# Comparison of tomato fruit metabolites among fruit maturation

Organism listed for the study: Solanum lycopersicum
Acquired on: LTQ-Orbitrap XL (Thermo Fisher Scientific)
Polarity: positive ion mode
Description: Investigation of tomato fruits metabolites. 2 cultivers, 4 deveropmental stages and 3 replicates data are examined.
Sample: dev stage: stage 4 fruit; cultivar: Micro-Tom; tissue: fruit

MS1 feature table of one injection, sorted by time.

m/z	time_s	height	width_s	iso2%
380.228	978	7.7e4	13	-
408.259	980	5.7e4	17	-
191.183	980	5.2e4	13	-
201.149	980	4.6e4	11	-
458.275	980	4.1e4	20	-
227.164	980	4.1e4	39	-
738.282	982	1.1e5	11	-
462.176	982	9.0e4	11	-
334.165	982	5.0e4	11	-
346.222	982	4.6e4	224	-
566.244	984	8.6e4	13	-
352.175	984	6.9e4	11	-
265.143	986	3.6e5	15	-
622.307	986	1.8e5	9	-
661.176	986	1.2e5	11	-
1123.678	986	4.0e4	87	-
295.102	986	3.9e4	17	-
770.432	988	1.2e5	11	-
380.191	988	6.4e4	13	-
638.320	988	5.4e4	11	-
702.297	988	5.4e4	11	-
352.233	988	3.9e4	238	-
451.123	990	3.1e5	11	-
689.335	990	1.2e5	11	-
289.071	990	1.1e5	11	-
446.181	991	2.0e5	11	-
597.181	993	2.1e5	14	-
435.128	993	1.0e5	14	-
743.230	993	5.5e4	10	-
391.078	995	7.9e4	8	-
399.065	995	6.5e4	12	-
743.163	995	5.0e4	7	-
383.090	995	4.3e4	10	-
303.050	996	2.9e5	12	-
465.103	996	9.4e4	12	-
765.185	996	5.1e4	12	-
481.110	996	4.3e4	13	-
597.145	996	4.2e4	12	-
273.076	998	1.6e5	26	-
400.244	998	9.6e4	12	-
564.359	998	6.9e4	10	-
557.132	998	6.8e4	12	-
797.122	998	4.1e4	10	-
787.167	998	4.1e4	10	-
250.191	1000	7.7e4	12	-
247.133	1001	3.4e5	13	-
472.254	1001	8.9e4	13	-
667.187	1001	4.5e4	7	-
371.206	1003	3.6e5	12	-
550.286	1003	1.7e5	10	-
209.154	1003	1.4e5	12	-
191.143	1003	6.7e4	12	-
266.147	1003	5.4e4	13	-
449.178	1003	4.4e4	12	-
694.234	1003	4.3e4	10	-
148.638	1005	3.5e5	13	-
296.270	1005	2.1e5	15	-
704.341	1005	1.0e5	10	-
140.125	1005	7.8e4	16	-
151.112	1005	6.5e4	21	-
133.101	1005	4.0e4	12	-
303.090	1007	1.3e5	12	-
146.165	1007	7.5e4	12	-
149.140	1007	5.9e4	16	-
535.275	1007	4.9e4	8	-
788.297	1007	4.6e4	12	-
636.286	1007	4.1e4	8	-
348.186	1010	2.2e5	11	-
598.271	1010	5.4e4	16	-
460.218	1011	4.3e4	11	-
693.350	1011	4.1e4	11	-
540.244	1013	5.4e4	16	-
348.274	1013	5.2e4	11	-
325.113	1014	3.6e5	11	-
533.775	1014	2.4e5	11	-
641.257	1014	2.0e5	9	-
1229.098	1014	1.5e5	8	-
636.784	1014	1.5e5	9	-
614.802	1014	1.4e5	11	-
625.793	1014	1.1e5	11	-
422.852	1014	1.1e5	11	-
934.501	1014	9.0e4	16	-
452.749	1014	7.4e4	11	-
487.166	1014	5.5e4	11	-
417.526	1014	4.9e4	8	-
386.727	1014	4.7e4	9	-
259.081	1014	4.6e4	9	-
602.244	1014	4.6e4	11	-
626.780	1014	4.2e4	13	-
136.511	1014	4.2e4	8	-
646.787	1014	4.0e4	10	-
538.228	1016	1.3e5	13	-
428.176	1016	1.2e5	11	-
656.778	1016	8.8e4	9	-
503.191	1016	6.5e4	11	-
302.232	1016	6.4e4	18	-
467.754	1016	6.2e4	11	-
619.208	1016	5.4e4	10	-
548.780	1016	5.3e4	11	-
649.783	1016	5.1e4	10	-
